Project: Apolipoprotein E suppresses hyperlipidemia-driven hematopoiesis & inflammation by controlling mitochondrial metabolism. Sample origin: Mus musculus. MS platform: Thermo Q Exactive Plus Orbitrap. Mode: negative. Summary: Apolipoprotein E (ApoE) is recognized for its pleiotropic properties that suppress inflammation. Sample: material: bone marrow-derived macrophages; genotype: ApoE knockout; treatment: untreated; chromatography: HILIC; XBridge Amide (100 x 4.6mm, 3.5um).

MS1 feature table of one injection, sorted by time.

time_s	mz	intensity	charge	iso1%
322	301.1661	3.5e4	-	-
324	188.1375	3.3e5	-	-
324	163.8967	2.0e5	-	-
324	165.8946	2.0e5	-	-
324	213.7841	1.1e5	-	-
324	166.0512	9.0e4	-	-
324	200.1011	8.7e4	-	-
324	259.7315	8.5e4	-	-
324	211.7864	5.9e4	-	-
324	154.8494	5.3e4	-	-
324	113.0974	3.6e4	-	-
324	163.8405	3.2e4	-	-
326	211.0977	3.4e5	1	13
326	224.7629	2.5e5	-	-
326	321.0095	1.9e5	-	-
326	323.0075	1.4e5	-	-
326	220.7669	1.4e5	-	-
326	215.7815	8.2e4	-	-
326	271.1552	8.0e4	-	-
326	121.9997	7.8e4	-	-
326	885.5569	7.4e4	-	-
326	255.0643	6.0e4	-	-
326	142.0874	5.9e4	-	-
326	244.1636	5.9e4	-	-
326	179.8445	5.7e4	-	-
326	267.1645	5.5e4	-	-
326	379.1801	5.5e4	-	-
326	169.0984	4.3e4	-	-
326	255.7358	3.7e4	-	-
327	100.0040	8.6e5	-	-
327	174.9069	1.2e5	-	-
327	269.1395	1.1e5	-	-
327	173.1106	9.0e4	-	-
327	332.8597	5.0e4	-	-
327	314.7276	4.7e4	-	-
329	178.8155	4.3e5	-	-
329	222.7650	3.1e5	-	-
329	254.8821	2.4e5	-	-
329	252.8843	2.3e5	-	-
329	180.8131	1.6e5	-	-
